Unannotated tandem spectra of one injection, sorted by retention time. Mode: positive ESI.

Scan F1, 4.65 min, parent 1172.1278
103.950 | 10,
140.941 | 8,
154.184 | 12,
248.176 | 8,
249.083 | 12,
249.146 | 11,
250.176 | 9,
250.184 | 12,
251.124 | 100,
252.124 | 11,
253.125 | 11,
347.067 | 9,
413.004 | 7,
497.241 | 8,
515.202 | 8,
520.969 | 12,
531.980 | 13,
536.802 | 14,
572.397 | 8,
613.721 | 8,
717.821 | 9,
786.958 | 8,
814.219 | 8,
829.964 | 8,
839.233 | 9,
844.667 | 10,
857.156 | 9,
870.176 | 12,
873.126 | 13,
895.832 | 11,
935.757 | 11,
944.000 | 21,
945.001 | 10,
981.997 | 16,
985.136 | 7,
1045.866 | 8

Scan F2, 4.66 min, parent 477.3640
81.939 | 11,
103.869 | 11,
151.108 | 8,
158.031 | 11,
161.116 | 8,
203.786 | 19,
216.916 | 15,
216.957 | 13,
230.269 | 11,
247.853 | 5,
250.176 | 100,
250.281 | 4,
251.180 | 22,
252.173 | 14,
252.275 | 4,
253.215 | 6,
254.198 | 5,
257.081 | 7,
262.331 | 3,
267.157 | 9,
268.195 | 16,
285.036 | 3,
290.126 | 13,
296.864 | 10,
298.151 | 10,
329.884 | 14,
362.822 | 9,
407.867 | 3,
442.260 | 7

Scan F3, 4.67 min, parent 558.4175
93.997 | 75,
123.115 | 76,
145.983 | 76,
152.951 | 100,
156.016 | 69,
238.023 | 64,
246.073 | 58,
295.877 | 51,
342.912 | 49,
343.782 | 64,
356.842 | 60,
368.440 | 45,
376.904 | 60,
393.880 | 93,
405.263 | 44,
406.747 | 76,
421.285 | 62,
429.280 | 55,
441.097 | 58,
442.490 | 84,
444.309 | 44,
471.284 | 53,
472.170 | 67,
472.828 | 73,
477.018 | 65,
478.566 | 73

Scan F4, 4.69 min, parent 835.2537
113.068 | 11,
217.075 | 14,
234.956 | 11,
239.043 | 16,
250.177 | 16,
281.722 | 12,
306.358 | 13,
310.055 | 11,
357.120 | 23,
358.110 | 11,
384.129 | 11,
385.153 | 38,
386.158 | 14,
404.225 | 11,
439.101 | 11,
439.731 | 15,
444.963 | 14,
445.947 | 13,
446.934 | 15,
448.948 | 12,
467.103 | 100,
468.105 | 48,
469.094 | 46,
470.074 | 11,
470.118 | 25,
471.102 | 12,
477.035 | 13,
477.093 | 36,
478.111 | 12,
479.096 | 12,
500.976 | 12,
503.809 | 13,
563.106 | 13,
655.068 | 13,
675.981 | 12,
835.257 | 61

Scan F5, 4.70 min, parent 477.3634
67.897 | 13,
86.019 | 14,
150.177 | 6,
157.874 | 13,
167.038 | 14,
183.106 | 19,
189.044 | 18,
200.228 | 12,
205.093 | 16,
209.169 | 18,
213.910 | 18,
216.111 | 14,
225.148 | 14,
226.141 | 23,
235.068 | 12,
235.227 | 18,
249.089 | 10,
250.095 | 12,
250.176 | 100,
251.178 | 29,
252.749 | 7,
254.906 | 22,
265.156 | 21,
271.124 | 18,
272.203 | 17,
280.981 | 20,
317.118 | 12,
320.840 | 14,
324.903 | 19,
339.221 | 10,
386.020 | 8,
430.287 | 18,
456.873 | 18,
458.802 | 8,
475.283 | 25,
475.329 | 16

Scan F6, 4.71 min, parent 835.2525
125.015 | 18,
195.986 | 12,
238.084 | 20,
339.119 | 12,
351.923 | 13,
357.121 | 34,
358.182 | 13,
385.161 | 18,
385.207 | 13,
386.142 | 17,
386.172 | 16,
388.158 | 13,
435.339 | 12,
436.777 | 13,
440.395 | 14,
445.951 | 12,
446.950 | 13,
447.944 | 20,
464.967 | 12,
465.538 | 13,
466.958 | 15,
467.100 | 100,
468.103 | 39,
469.102 | 53,
470.111 | 15,
477.095 | 33,
479.099 | 36,
480.083 | 12,
490.055 | 12,
490.113 | 13,
623.995 | 12,
701.444 | 12,
751.449 | 12,
762.824 | 14,
832.113 | 12,
835.255 | 72

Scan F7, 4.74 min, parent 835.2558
127.005 | 16,
166.150 | 14,
177.171 | 14,
200.797 | 14,
201.065 | 13,
240.890 | 16,
268.995 | 15,
320.025 | 15,
349.039 | 13,
357.127 | 21,
357.157 | 15,
385.144 | 16,
444.948 | 20,
445.959 | 26,
446.954 | 19,
447.950 | 17,
450.113 | 14,
450.844 | 14,
452.126 | 15,
462.943 | 14,
464.947 | 17,
464.980 | 16,
465.967 | 14,
467.098 | 100,
468.104 | 13,
469.101 | 84,
470.096 | 20,
477.093 | 15,
479.096 | 38,
536.834 | 13,
639.015 | 13,
733.908 | 18,
766.710 | 13,
831.972 | 13,
832.119 | 14,
833.149 | 18

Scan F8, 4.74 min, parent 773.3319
124.080 | 17,
135.084 | 11,
161.116 | 12,
165.921 | 10,
195.973 | 11,
204.139 | 15,
224.086 | 10,
226.084 | 14,
247.146 | 12,
269.125 | 10,
329.237 | 10,
341.958 | 14,
356.842 | 9,
369.132 | 10,
376.117 | 14,
385.336 | 10,
387.018 | 11,
387.169 | 100,
387.723 | 14,
388.175 | 34,
389.163 | 9,
417.795 | 13,
431.155 | 10,
432.979 | 11,
437.813 | 8,
505.889 | 12,
534.094 | 9,
535.742 | 11,
570.841 | 8,
580.127 | 13,
581.907 | 13,
582.599 | 13,
584.719 | 13,
703.042 | 9,
705.768 | 10,
756.680 | 10

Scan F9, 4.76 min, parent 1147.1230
88.998 | 13,
179.102 | 10,
204.213 | 7,
223.166 | 9,
223.979 | 9,
225.187 | 7,
226.120 | 100,
227.117 | 26,
251.192 | 9,
265.964 | 11,
297.176 | 9,
305.078 | 9,
352.180 | 11,
429.169 | 11,
456.886 | 6,
553.709 | 10,
564.217 | 10,
596.833 | 10,
645.683 | 6,
647.769 | 7,
729.703 | 8,
761.709 | 13,
778.966 | 9,
803.707 | 7,
811.643 | 7,
836.882 | 7,
836.934 | 9,
874.456 | 11,
877.295 | 10,
922.284 | 7,
926.986 | 7,
942.540 | 9,
943.996 | 34,
972.682 | 7,
984.487 | 10,
1002.687 | 7

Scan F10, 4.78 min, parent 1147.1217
56.934 | 12,
139.893 | 13,
226.120 | 100,
226.947 | 12,
227.122 | 57,
244.123 | 8,
247.142 | 15,
259.066 | 8,
270.017 | 18,
327.243 | 9,
475.385 | 8,
551.786 | 8,
580.530 | 13,
618.721 | 9,
635.041 | 12,
650.781 | 11,
680.698 | 12,
780.783 | 8,
811.734 | 20,
816.646 | 8,
824.777 | 12,
854.704 | 7,
877.920 | 10,
884.614 | 9,
899.887 | 9,
918.503 | 7,
918.564 | 16,
933.713 | 7,
943.872 | 8,
944.000 | 49,
945.006 | 12,
945.347 | 9,
945.818 | 8,
947.214 | 7,
954.843 | 9,
1007.855 | 9

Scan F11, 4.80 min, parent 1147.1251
169.123 | 15,
223.095 | 14,
225.994 | 13,
226.117 | 100,
227.102 | 7,
227.125 | 23,
227.147 | 13,
228.939 | 9,
229.997 | 7,
244.132 | 10,
537.890 | 15,
538.587 | 18,
594.898 | 13,
602.246 | 17,
619.711 | 8,
633.912 | 6,
664.090 | 5,
683.302 | 9,
715.876 | 13,
820.666 | 11,
831.679 | 9,
832.666 | 10,
852.476 | 9,
878.586 | 7,
888.531 | 9,
922.047 | 8,
926.489 | 11,
930.771 | 17,
943.768 | 12,
943.996 | 61,
944.989 | 10,
945.933 | 8,
953.902 | 8,
962.423 | 8,
967.814 | 7,
1037.335 | 12

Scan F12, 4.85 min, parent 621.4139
101.944 | 6,
119.898 | 6,
123.031 | 6,
151.086 | 6,
210.042 | 7,
213.137 | 7,
236.934 | 6,
247.900 | 8,
271.147 | 9,
277.114 | 7,
289.895 | 6,
290.998 | 8,
292.984 | 6,
301.110 | 3,
332.865 | 9,
362.110 | 4,
386.880 | 5,
389.253 | 6,
409.021 | 3,
415.037 | 6,
425.375 | 7,
429.994 | 5,
430.295 | 7,
446.531 | 7,
451.245 | 6,
493.091 | 9,
493.480 | 6,
501.056 | 7,
554.843 | 7,
585.282 | 5,
591.892 | 3,
604.520 | 5,
615.546 | 3,
618.968 | 5,
619.013 | 7,
621.419 | 100

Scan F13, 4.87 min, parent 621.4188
99.081 | 3,
230.112 | 4,
236.242 | 3,
244.123 | 2,
262.083 | 3,
271.157 | 3,
289.012 | 2,
318.808 | 3,
373.250 | 2,
377.929 | 2,
406.678 | 3,
416.259 | 3,
430.746 | 4,
447.819 | 2,
463.016 | 3,
470.856 | 3,
472.862 | 3,
519.517 | 3,
527.705 | 3,
534.075 | 3,
534.337 | 2,
541.312 | 3,
549.973 | 2,
554.201 | 2,
564.401 | 2,
581.101 | 3,
587.683 | 3,
589.155 | 4,
593.894 | 2,
598.784 | 3,
606.308 | 3,
615.132 | 3,
616.228 | 2,
619.305 | 3,
619.568 | 4,
621.417 | 100

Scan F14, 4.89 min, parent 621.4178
120.894 | 2,
133.983 | 2,
163.108 | 2,
182.039 | 2,
201.043 | 2,
209.973 | 2,
238.957 | 2,
271.160 | 2,
274.177 | 2,
284.096 | 2,
294.946 | 2,
324.774 | 2,
330.770 | 2,
331.207 | 2,
353.676 | 2,
356.756 | 2,
369.231 | 2,
384.442 | 3,
390.243 | 2,
397.840 | 2,
430.973 | 2,
448.805 | 2,
449.336 | 2,
454.834 | 2,
473.824 | 2,
485.471 | 2,
488.321 | 2,
523.271 | 2,
523.904 | 2,
528.341 | 2,
539.720 | 2,
561.143 | 2,
567.180 | 2,
570.061 | 2,
582.464 | 2,
621.420 | 100

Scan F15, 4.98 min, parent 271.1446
57.014 | 27,
95.045 | 24,
107.084 | 25,
132.100 | 25,
133.969 | 27,
138.960 | 22,
141.004 | 29,
147.076 | 28,
147.098 | 31,
147.125 | 36,
147.910 | 5,
148.117 | 32,
153.015 | 30,
156.078 | 31,
156.972 | 26,
158.096 | 22,
159.018 | 100,
160.028 | 30,
161.018 | 11,
163.900 | 32,
165.127 | 26,
167.000 | 22,
174.053 | 24,
189.151 | 6,
190.148 | 24,
198.132 | 18,
199.086 | 27,
202.153 | 28,
203.934 | 23,
218.882 | 18,
219.097 | 33,
244.011 | 21

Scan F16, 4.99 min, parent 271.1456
91.052 | 32,
95.049 | 52,
96.001 | 13,
96.051 | 21,
105.095 | 30,
109.905 | 25,
110.041 | 27,
110.074 | 11,
119.833 | 34,
147.108 | 21,
156.048 | 39,
156.965 | 20,
157.094 | 28,
159.021 | 100,
160.047 | 27,
176.134 | 21,
176.158 | 5,
177.038 | 26,
179.006 | 17,
183.031 | 19,
184.112 | 25,
185.121 | 42,
188.150 | 30,
189.151 | 38,
197.125 | 26,
198.870 | 20,
202.156 | 13,
208.091 | 18,
208.818 | 25,
259.826 | 26

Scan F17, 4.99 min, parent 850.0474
164.923 | 35,
175.991 | 35,
234.928 | 22,
265.117 | 28,
267.117 | 18,
267.912 | 23,
306.170 | 27,
360.853 | 24,
389.201 | 18,
393.331 | 14,
420.856 | 23,
426.801 | 15,
433.932 | 17,
460.791 | 18,
471.949 | 19,
487.432 | 16,
501.003 | 20,
509.777 | 16,
537.816 | 23,
542.428 | 16,
563.966 | 54,
574.784 | 11,
584.854 | 12,
587.055 | 19,
605.230 | 21,
661.369 | 20,
675.955 | 16,
676.003 | 20,
676.824 | 20,
690.689 | 18,
690.872 | 16,
693.978 | 23,
767.994 | 12,
807.947 | 38,
808.005 | 100,
808.996 | 21

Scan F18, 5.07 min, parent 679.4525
233.272 | 24,
235.933 | 23,
247.095 | 19,
249.186 | 18,
300.800 | 12,
312.848 | 13,
322.121 | 15,
330.238 | 17,
339.159 | 13,
370.096 | 15,
370.881 | 19,
371.871 | 17,
372.305 | 8,
394.979 | 24,
412.034 | 18,
422.822 | 20,
438.159 | 14,
473.079 | 19,
488.316 | 16,
490.024 | 13,
541.742 | 11,
544.967 | 14,
547.977 | 4,
567.346 | 12,
578.106 | 16,
583.021 | 10,
585.205 | 33,
621.784 | 7,
644.813 | 13,
668.267 | 17,
676.354 | 13,
679.461 | 100

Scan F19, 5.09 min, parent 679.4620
102.085 | 7,
225.109 | 8,
288.244 | 6,
308.883 | 7,
359.830 | 7,
366.829 | 10,
382.859 | 5,
399.848 | 7,
431.990 | 7,
437.193 | 5,
438.201 | 5,
441.820 | 6,
455.080 | 6,
460.194 | 4,
460.903 | 5,
464.816 | 5,
472.369 | 7,
497.454 | 8,
509.755 | 5,
516.043 | 10,
549.880 | 6,
560.587 | 7,
564.945 | 8,
575.157 | 4,
577.785 | 5,
580.698 | 4,
586.974 | 4,
594.137 | 6,
599.140 | 9,
603.400 | 6,
626.438 | 4,
636.014 | 5,
636.311 | 3,
671.657 | 9,
671.750 | 8,
679.458 | 100

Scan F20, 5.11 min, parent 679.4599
102.087 | 2,
107.969 | 3,
161.015 | 2,
229.928 | 3,
234.925 | 3,
250.773 | 3,
253.006 | 3,
273.169 | 2,
285.110 | 3,
292.953 | 2,
314.865 | 3,
329.855 | 2,
331.204 | 2,
347.115 | 2,
362.015 | 3,
379.087 | 2,
390.908 | 3,
395.905 | 2,
412.794 | 2,
443.135 | 2,
450.840 | 2,
457.831 | 2,
484.936 | 2,
517.939 | 2,
530.191 | 3,
564.363 | 2,
593.797 | 2,
609.714 | 2,
611.740 | 2,
628.308 | 2,
635.036 | 2,
635.763 | 2,
646.285 | 2,
647.004 | 2,
651.578 | 2,
679.459 | 100

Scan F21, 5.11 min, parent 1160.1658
237.102 | 14,
239.159 | 100,
240.167 | 32,
240.915 | 10,
241.066 | 10,
243.141 | 16,
285.103 | 12,
285.880 | 14,
301.255 | 17,
362.190 | 11,
398.762 | 12,
441.289 | 12,
455.296 | 11,
463.843 | 15,
469.898 | 10,
476.209 | 11,
480.061 | 15,
537.398 | 18,
552.249 | 10,
594.510 | 18,
644.394 | 10,
745.840 | 18,
822.932 | 11,
828.668 | 14,
857.622 | 13,
868.926 | 16,
876.705 | 12,
889.956 | 10,
899.225 | 14,
903.276 | 17,
943.992 | 76,
944.978 | 15,
966.905 | 10,
973.787 | 15,
1034.299 | 10,
1074.288 | 12

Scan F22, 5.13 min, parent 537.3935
136.985 | 100,
215.053 | 58,
216.910 | 77,
218.161 | 87,
229.861 | 85,
242.146 | 83,
242.927 | 73,
245.072 | 62,
254.185 | 87,
255.007 | 69,
259.932 | 92,
270.960 | 87,
283.945 | 48,
286.901 | 85,
288.927 | 56,
291.164 | 67,
292.187 | 56,
296.929 | 67,
300.154 | 52,
306.899 | 63,
321.204 | 60,
323.323 | 65,
332.862 | 60,
342.027 | 69,
344.875 | 75,
346.814 | 79,
366.010 | 79,
367.867 | 52,
385.476 | 58,
391.092 | 58,
409.190 | 75,
454.961 | 60,
457.077 | 54,
491.034 | 52,
534.360 | 94,
534.829 | 94

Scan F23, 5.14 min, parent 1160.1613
137.031 | 10,
191.105 | 11,
226.937 | 7,
236.113 | 14,
237.107 | 15,
237.130 | 10,
237.185 | 13,
237.939 | 13,
238.738 | 10,
239.126 | 13,
239.161 | 100,
240.160 | 26,
241.073 | 13,
242.149 | 22,
245.144 | 9,
339.159 | 10,
403.273 | 11,
427.192 | 12,
537.378 | 8,
541.835 | 8,
545.050 | 13,
620.777 | 10,
622.270 | 10,
623.065 | 10,
627.739 | 9,
720.815 | 7,
764.963 | 9,
829.831 | 8,
925.774 | 13,
943.935 | 12,
943.990 | 18,
947.042 | 8,
947.948 | 14,
979.073 | 11,
979.284 | 11,
1009.631 | 12

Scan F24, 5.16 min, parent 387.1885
86.883 | 13,
89.869 | 18,
96.085 | 15,
97.870 | 25,
104.059 | 17,
116.108 | 20,
119.087 | 19,
143.943 | 24,
150.089 | 23,
175.013 | 29,
212.100 | 19,
213.261 | 23,
214.904 | 19,
226.039 | 15,
227.057 | 16,
228.041 | 17,
228.069 | 31,
229.047 | 100,
230.048 | 16,
231.082 | 19,
241.152 | 17,
244.113 | 20,
258.211 | 13,
263.225 | 13,
266.152 | 15,
276.148 | 15,
288.883 | 26,
296.102 | 17,
298.886 | 16,
304.150 | 19,
308.096 | 15,
331.120 | 14,
331.140 | 13,
338.821 | 16,
339.099 | 32,
378.311 | 23

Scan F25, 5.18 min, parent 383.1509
84.053 | 3,
108.027 | 3,
112.107 | 2,
122.830 | 4,
130.065 | 3,
162.017 | 3,
164.007 | 3,
164.137 | 3,
173.804 | 3,
175.008 | 3,
192.078 | 4,
193.084 | 3,
194.135 | 3,
196.798 | 3,
198.990 | 3,
210.870 | 3,
226.041 | 10,
227.049 | 100,
228.050 | 24,
229.046 | 28,
233.144 | 3,
247.966 | 3,
251.214 | 3,
258.135 | 3,
259.136 | 3,
266.072 | 5,
267.079 | 6,
294.099 | 5,
298.209 | 3,
309.092 | 3,
311.121 | 4,
332.898 | 3,
337.110 | 23,
338.116 | 9,
339.102 | 6,
383.156 | 4

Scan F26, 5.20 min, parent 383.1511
46.967 | 3,
110.062 | 3,
116.886 | 2,
125.048 | 3,
128.071 | 3,
161.043 | 3,
172.061 | 3,
175.883 | 3,
187.117 | 3,
190.055 | 3,
192.079 | 12,
195.035 | 3,
201.033 | 4,
215.839 | 3,
218.123 | 3,
222.136 | 3,
226.042 | 17,
227.049 | 100,
228.050 | 15,
229.046 | 28,
230.048 | 8,
238.161 | 3,
243.058 | 4,
253.062 | 3,
265.870 | 3,
266.069 | 3,
267.082 | 3,
268.063 | 3,
279.073 | 3,
294.124 | 3,
295.108 | 3,
337.109 | 5,
338.393 | 3,
339.107 | 5,
340.105 | 3,
369.365 | 3

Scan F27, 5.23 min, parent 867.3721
135.079 | 5,
147.047 | 3,
158.883 | 3,
166.982 | 3,
182.197 | 4,
232.187 | 3,
243.762 | 4,
250.186 | 3,
292.187 | 4,
298.357 | 4,
374.905 | 3,
380.246 | 4,
382.827 | 4,
398.936 | 4,
411.880 | 5,
413.146 | 3,
430.064 | 3,
431.266 | 3,
432.925 | 3,
433.816 | 3,
437.194 | 6,
448.927 | 3,
450.163 | 4,
451.765 | 3,
453.080 | 3,
453.168 | 100,
453.248 | 4,
453.357 | 3,
454.070 | 4,
454.169 | 46,
455.171 | 18,
456.180 | 7,
500.032 | 4,
511.815 | 4,
569.148 | 4,
572.615 | 3

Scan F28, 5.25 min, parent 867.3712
100.890 | 3,
192.986 | 5,
226.946 | 4,
288.008 | 4,
294.946 | 4,
328.147 | 3,
344.218 | 4,
346.741 | 4,
349.187 | 5,
384.793 | 3,
403.462 | 4,
409.171 | 3,
415.504 | 5,
417.872 | 4,
423.211 | 5,
434.857 | 3,
437.182 | 9,
437.214 | 5,
440.813 | 3,
441.239 | 4,
449.265 | 4,
452.468 | 3,
453.095 | 3,
453.165 | 100,
453.227 | 6,
454.167 | 39,
455.160 | 15,
456.903 | 3,
487.169 | 4,
496.806 | 3,
526.773 | 4,
608.913 | 3,
648.209 | 3,
649.776 | 3,
673.060 | 4,
734.706 | 5

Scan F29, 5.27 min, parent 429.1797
108.046 | 24,
110.970 | 24,
120.044 | 27,
130.881 | 21,
136.087 | 29,
146.076 | 25,
163.072 | 25,
198.087 | 23,
204.884 | 24,
209.088 | 25,
212.068 | 59,
223.093 | 24,
225.080 | 50,
226.088 | 21,
227.084 | 27,
228.087 | 20,
235.111 | 22,
238.085 | 41,
246.254 | 24,
248.060 | 21,
251.848 | 21,
256.118 | 21,
279.126 | 22,
291.032 | 21,
306.007 | 30,
318.911 | 22,
344.121 | 28,
345.120 | 56,
346.120 | 26,
353.197 | 32,
357.116 | 22,
358.133 | 21,
387.168 | 100,
388.168 | 36,
418.833 | 24,
429.178 | 68

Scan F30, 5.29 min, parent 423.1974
49.023 | 26,
135.010 | 21,
148.077 | 28,
155.088 | 27,
158.973 | 17,
164.946 | 19,
170.992 | 23,
176.086 | 28,
184.080 | 19,
184.110 | 17,
187.057 | 16,
193.113 | 22,
206.066 | 25,
208.131 | 20,
208.930 | 31,
216.122 | 18,
237.041 | 16,
241.183 | 17,
242.998 | 26,
243.072 | 19,
252.152 | 22,
277.920 | 18,
303.148 | 30,
307.195 | 20,
313.186 | 16,
313.214 | 21,
321.211 | 20,
331.219 | 21,
341.229 | 19,
359.229 | 17,
359.256 | 18,
374.735 | 16,
374.874 | 20,
404.181 | 19,
420.802 | 20,
423.198 | 100

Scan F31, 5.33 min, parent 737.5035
155.073 | 9,
161.129 | 8,
181.127 | 11,
235.994 | 11,
245.084 | 7,
265.169 | 8,
273.209 | 12,
283.017 | 11,
307.125 | 9,
326.814 | 9,
327.945 | 11,
403.169 | 10,
407.188 | 10,
407.718 | 10,
432.776 | 11,
446.783 | 15,
449.104 | 8,
454.248 | 8,
467.213 | 10,
487.591 | 8,
526.672 | 10,
537.373 | 10,
537.404 | 8,
538.394 | 12,
541.529 | 11,
542.975 | 7,
548.872 | 7,
566.976 | 7,
580.596 | 8,
643.752 | 9,
665.973 | 8,
666.020 | 7,
716.888 | 9,
724.416 | 7,
734.738 | 7,
737.498 | 100

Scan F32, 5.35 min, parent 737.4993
199.170 | 7,
257.148 | 6,
265.205 | 5,
293.154 | 8,
302.937 | 7,
374.847 | 5,
379.226 | 7,
382.839 | 5,
414.275 | 8,
428.934 | 8,
446.897 | 6,
470.813 | 6,
471.534 | 8,
472.992 | 5,
482.992 | 8,
489.839 | 8,
507.860 | 8,
518.945 | 6,
538.440 | 6,
541.492 | 6,
541.710 | 5,
543.964 | 8,
557.302 | 6,
562.082 | 7,
564.652 | 7,
573.974 | 7,
575.930 | 8,
591.065 | 5,
618.760 | 5,
653.729 | 7,
658.598 | 8,
664.778 | 7,
699.721 | 5,
719.358 | 6,
729.692 | 7,
737.500 | 100

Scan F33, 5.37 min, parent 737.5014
158.953 | 7,
194.940 | 3,
199.139 | 6,
216.995 | 7,
273.120 | 3,
278.883 | 4,
291.157 | 5,
304.939 | 6,
331.212 | 9,
385.156 | 5,
387.253 | 7,
392.968 | 7,
410.819 | 3,
437.168 | 4,
438.212 | 6,
440.387 | 9,
465.542 | 5,
466.006 | 4,
477.418 | 8,
480.288 | 4,
506.408 | 7,
509.180 | 5,
537.378 | 4,
549.735 | 7,
561.308 | 6,
565.759 | 6,
570.108 | 7,
604.374 | 4,
619.880 | 4,
629.975 | 5,
643.637 | 4,
670.208 | 7,
677.058 | 4,
693.040 | 5,
698.747 | 4,
737.496 | 100

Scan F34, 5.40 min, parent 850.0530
129.003 | 21,
164.101 | 24,
175.989 | 19,
222.207 | 24,
267.993 | 20,
299.941 | 24,
301.138 | 25,
303.118 | 26,
328.201 | 27,
345.045 | 20,
347.991 | 26,
377.070 | 18,
420.464 | 22,
436.436 | 18,
437.194 | 100,
438.190 | 44,
439.192 | 19,
441.026 | 29,
460.467 | 27,
480.781 | 19,
516.233 | 18,
525.184 | 19,
532.770 | 20,
533.096 | 27,
538.407 | 26,
543.945 | 18,
553.995 | 19,
576.977 | 18,
594.700 | 18,
598.165 | 18,
646.690 | 21,
725.488 | 25,
754.272 | 25,
807.994 | 51,
808.054 | 34,
809.005 | 39

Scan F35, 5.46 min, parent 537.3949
134.987 | 13,
140.072 | 18,
177.988 | 17,
183.964 | 13,
227.102 | 14,
232.965 | 20,
248.910 | 17,
248.995 | 22,
250.899 | 27,
258.893 | 16,
265.215 | 26,
302.213 | 22,
306.937 | 12,
319.110 | 16,
325.351 | 15,
335.201 | 11,
336.112 | 15,
338.913 | 18,
349.128 | 14,
354.046 | 18,
361.833 | 17,
369.200 | 14,
371.107 | 21,
384.922 | 14,
392.282 | 12,
395.482 | 17,
433.965 | 19,
447.385 | 13,
465.134 | 18,
469.173 | 13,
469.691 | 19,
476.361 | 16,
480.480 | 18,
491.718 | 12,
534.277 | 17,
537.394 | 100

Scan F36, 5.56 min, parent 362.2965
53.951 | 17,
102.092 | 55,
103.095 | 30,
123.112 | 22,
124.974 | 40,
128.108 | 30,
129.109 | 15,
139.884 | 28,
140.143 | 22,
162.943 | 20,
193.894 | 27,
196.117 | 28,
201.972 | 22,
202.104 | 19,
204.105 | 19,
208.042 | 13,
212.939 | 20,
225.118 | 25,
229.032 | 24,
232.172 | 27,
255.952 | 26,
263.144 | 19,
267.879 | 17,
273.999 | 17,
283.266 | 100,
284.276 | 23,
292.902 | 20,
297.073 | 22,
299.183 | 31,
302.198 | 35,
307.042 | 13,
310.237 | 13,
323.158 | 36,
328.919 | 17,
340.308 | 19,
341.328 | 27

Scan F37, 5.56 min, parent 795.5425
135.005 | 17,
222.958 | 14,
239.141 | 14,
269.952 | 13,
323.842 | 10,
338.737 | 14,
353.148 | 12,
354.099 | 11,
355.107 | 11,
362.799 | 9,
384.894 | 12,
387.989 | 9,
388.931 | 11,
404.806 | 11,
409.291 | 10,
429.986 | 13,
437.288 | 14,
458.922 | 8,
462.917 | 13,
469.345 | 12,
478.153 | 9,
486.989 | 10,
494.891 | 10,
538.398 | 13,
540.136 | 10,
591.147 | 10,
595.768 | 14,
597.815 | 9,
599.363 | 13,
671.182 | 9,
679.846 | 18,
693.427 | 11,
709.844 | 10,
728.724 | 12,
752.000 | 15,
795.542 | 100

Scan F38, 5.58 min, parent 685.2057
107.084 | 13,
133.996 | 15,
143.020 | 12,
152.973 | 14,
165.061 | 9,
175.994 | 13,
207.033 | 14,
225.040 | 12,
232.151 | 13,
244.723 | 11,
264.182 | 8,
272.236 | 10,
298.030 | 33,
299.045 | 22,
301.038 | 10,
313.810 | 11,
349.172 | 19,
351.162 | 11,
354.097 | 100,
354.200 | 15,
355.105 | 14,
355.130 | 16,
356.093 | 53,
357.085 | 12,
357.124 | 10,
358.136 | 15,
372.110 | 18,
372.781 | 10,
374.113 | 13,
420.876 | 15,
485.295 | 10,
495.995 | 10,
517.119 | 14,
538.384 | 13,
554.388 | 11,
622.444 | 10

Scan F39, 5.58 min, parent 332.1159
64.062 | 21,
90.906 | 18,
107.045 | 16,
119.087 | 19,
123.044 | 35,
123.108 | 14,
125.017 | 14,
126.009 | 18,
126.891 | 22,
131.070 | 22,
137.064 | 21,
141.024 | 24,
144.094 | 25,
151.113 | 17,
154.015 | 100,
156.017 | 19,
161.106 | 18,
164.022 | 14,
164.984 | 23,
167.072 | 21,
180.049 | 14,
183.071 | 15,
184.080 | 18,
194.166 | 16,
203.035 | 22,
209.140 | 16,
212.074 | 17,
213.074 | 32,
214.088 | 18,
230.030 | 22,
231.052 | 14,
276.053 | 20,
277.022 | 17,
289.056 | 17,
297.231 | 15,
314.169 | 16

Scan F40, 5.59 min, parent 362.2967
95.909 | 10,
102.093 | 48,
109.101 | 19,
123.115 | 25,
124.124 | 21,
133.102 | 24,
149.014 | 13,
174.090 | 19,
188.910 | 24,
202.023 | 18,
202.113 | 22,
205.070 | 12,
206.927 | 17,
232.931 | 11,
250.168 | 16,
270.957 | 5,
273.992 | 4,
283.198 | 9,
283.262 | 100,
283.289 | 15,
284.261 | 38,
294.161 | 18,
301.943 | 5,
309.050 | 18,
309.239 | 18,
312.302 | 14,
322.100 | 20,
333.138 | 5,
338.972 | 19,
339.881 | 13,
340.319 | 64,
340.854 | 16,
341.314 | 36,
347.352 | 11

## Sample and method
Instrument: maXis
Study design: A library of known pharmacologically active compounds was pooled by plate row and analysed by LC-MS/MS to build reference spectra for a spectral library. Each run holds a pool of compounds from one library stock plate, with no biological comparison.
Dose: 10 µM
Extract: methanol
Run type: standard
Project: NIH Pharmacologically Active Library
Repository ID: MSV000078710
